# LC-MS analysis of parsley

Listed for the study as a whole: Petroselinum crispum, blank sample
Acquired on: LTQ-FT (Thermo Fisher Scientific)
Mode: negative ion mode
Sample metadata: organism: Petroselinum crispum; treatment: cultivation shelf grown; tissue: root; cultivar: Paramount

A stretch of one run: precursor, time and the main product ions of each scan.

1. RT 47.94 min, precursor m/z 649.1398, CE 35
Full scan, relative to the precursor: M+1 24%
605.2936 100

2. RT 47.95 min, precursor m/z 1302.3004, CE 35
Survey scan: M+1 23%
785.8381 100

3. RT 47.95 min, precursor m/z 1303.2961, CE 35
763.4015 100

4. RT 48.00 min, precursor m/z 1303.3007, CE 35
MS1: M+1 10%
545.2620 100

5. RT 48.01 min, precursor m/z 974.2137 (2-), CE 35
604.9774 100
620.5697 33
652.4790 33
839.0408 40

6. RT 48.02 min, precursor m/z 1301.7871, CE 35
605.3104 97
606.3516 100
607.4309 66
1212.7743 9
1255.8501 6
1256.9423 16

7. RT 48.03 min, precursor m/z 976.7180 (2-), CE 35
325.3676 47
326.2790 15
652.6682 5
932.3329 6
941.4421 11
958.1660 100

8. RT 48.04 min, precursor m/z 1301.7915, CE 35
445.5350 5
565.3467 5
605.3054 61
606.3296 100
607.2786 64
649.8417 9
1169.8464 14
1211.8307 4
1212.8101 24
1257.0328 33
1279.3062 7

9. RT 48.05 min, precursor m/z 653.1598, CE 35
301.2775 6
417.3812 12
428.0935 14
450.1981 19
473.3613 10
477.3646 20
565.5887 5
607.3924 24
609.3087 100
634.5565 9
635.4849 9

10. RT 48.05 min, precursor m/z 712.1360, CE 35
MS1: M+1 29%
305.0057 19
306.3301 52
307.1063 16
373.3939 13
387.4053 51
411.3452 7
418.7437 13
491.9290 13
520.2180 17
529.4688 61
536.2775 5
549.2596 5
550.2986 8
586.8383 12
626.2718 23
649.1464 7
667.7299 100
668.4899 27
676.5075 21
694.7853 25

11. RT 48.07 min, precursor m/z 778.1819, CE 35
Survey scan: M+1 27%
417.4069 21
547.3420 52
569.4510 100
639.4667 55
716.4234 34
733.3179 66
734.5009 20
759.4204 88

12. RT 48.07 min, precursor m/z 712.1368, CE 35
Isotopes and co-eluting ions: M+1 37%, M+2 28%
261.1054 23
283.1431 67
305.9150 72
327.2946 33
354.3470 14
484.2740 18
505.0879 36
534.2542 37
544.1295 28
550.5826 19
571.4396 23
605.4621 57
616.2975 28
625.0632 100
636.3491 52
648.4495 41
667.0493 46
668.5092 12
676.3704 32
691.9504 48
693.3877 40
694.1342 71

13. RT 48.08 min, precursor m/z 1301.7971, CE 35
455.3244 7
565.2200 17
605.2868 91
606.1555 100
607.1841 55
649.6191 12
651.2542 6
1212.8213 30
1214.8684 6
1255.9736 4
1256.9341 89

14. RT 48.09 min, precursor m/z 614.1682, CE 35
225.0837 84
235.0903 15
253.1363 100
341.2634 16
345.7357 50
371.4254 40
431.1625 29
445.0998 36
446.5482 21
485.2808 75
495.3190 19
508.4299 24
551.4885 30
554.2211 40
565.2213 24
570.5112 27
571.3320 28
577.3381 26
583.1085 10
595.1572 78

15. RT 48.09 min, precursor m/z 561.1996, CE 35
179.1201 9
191.0378 8
217.7568 23
283.0539 36
283.8732 31
285.0327 100
329.2471 12
345.3865 8
381.2007 7
437.1969 18
473.3890 36
517.3662 34
525.2385 33
531.5284 18
533.0137 35
543.6645 23

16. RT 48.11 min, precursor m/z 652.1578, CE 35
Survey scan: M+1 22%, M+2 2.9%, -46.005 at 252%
483.5151 4
563.1993 4
605.2517 6
606.5923 17
607.2963 100
608.2817 79
619.4181 6

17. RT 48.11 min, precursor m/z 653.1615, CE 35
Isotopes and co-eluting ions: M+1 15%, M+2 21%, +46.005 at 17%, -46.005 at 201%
315.3904 15
383.1646 19
457.1043 17
477.1304 100
484.9411 79
532.4532 6
592.9629 91
608.5716 30
609.3967 31

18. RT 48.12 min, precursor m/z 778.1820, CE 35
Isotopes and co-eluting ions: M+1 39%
516.6038 43
546.4161 63
616.3940 100
632.3331 15
697.2286 17
744.5751 74

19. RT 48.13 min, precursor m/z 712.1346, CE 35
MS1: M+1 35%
261.0841 42
295.0649 26
335.9375 16
353.3636 10
369.4512 25
445.4615 18
460.3199 10
469.3164 27
483.3036 27
505.2243 10
513.0923 14
532.4117 19
535.2565 24
549.2102 20
550.0740 40
605.3533 52
605.9762 8
649.0980 40
668.2194 78
669.0544 20
676.5414 31
693.8958 100

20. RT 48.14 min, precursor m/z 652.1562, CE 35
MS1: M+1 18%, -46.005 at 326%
273.3266 7
288.1722 4
295.0015 13
301.9537 8
325.2824 4
444.2120 14
475.3252 11
496.8273 4
531.6091 3
591.2777 15
593.2841 10
605.3156 7
606.0889 7
607.2860 100
608.3282 88
615.5059 8
623.3953 8

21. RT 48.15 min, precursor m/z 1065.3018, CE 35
875.5066 100
1047.4187 29

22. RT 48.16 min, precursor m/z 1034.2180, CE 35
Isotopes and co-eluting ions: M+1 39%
474.3313 40
605.2574 100
648.8324 31
681.9638 50
690.5153 19
760.6051 33
813.9050 23
869.9712 20
879.3525 15
973.4626 10
989.1772 9
989.9240 11
1014.0038 17
1015.7225 64

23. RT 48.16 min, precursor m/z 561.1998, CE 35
233.2383 14
285.1536 100
289.1115 7
301.3325 26
325.1682 12
329.3455 11
341.3470 64
345.2714 27
363.3503 55
367.0265 35
383.1303 24
399.1669 47
439.5299 73
485.2341 20
501.2579 8
515.2204 38
517.2114 44
519.4322 7
543.4135 95

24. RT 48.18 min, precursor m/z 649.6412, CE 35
605.2480 100

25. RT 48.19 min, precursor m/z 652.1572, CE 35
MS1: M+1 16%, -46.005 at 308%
403.1609 5
424.3872 8
428.4208 4
447.4250 6
457.2532 5
553.2457 4
591.1651 11
592.0945 10
605.4527 9
607.1862 100
608.2693 30
619.4777 3
621.2050 4
631.3007 8
633.2878 8

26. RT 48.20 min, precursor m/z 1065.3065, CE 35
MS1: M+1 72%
581.5204 30
637.3846 100
705.4573 43
756.3918 52
757.4343 34
836.7352 15
901.4111 15
979.3234 78

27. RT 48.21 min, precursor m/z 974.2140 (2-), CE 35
413.0306 69
627.5026 100
811.4925 47
812.5571 67
912.7213 31

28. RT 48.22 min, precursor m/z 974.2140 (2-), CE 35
460.6478 22
527.1656 15
542.6696 34
605.5089 100
609.2060 20
624.3714 66
956.4441 71
957.0823 90
1298.8090 83

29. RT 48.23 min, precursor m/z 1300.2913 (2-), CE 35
605.2578 100
606.0745 8
1210.6851 40
1254.6658 16

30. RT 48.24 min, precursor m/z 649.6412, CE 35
605.2498 100
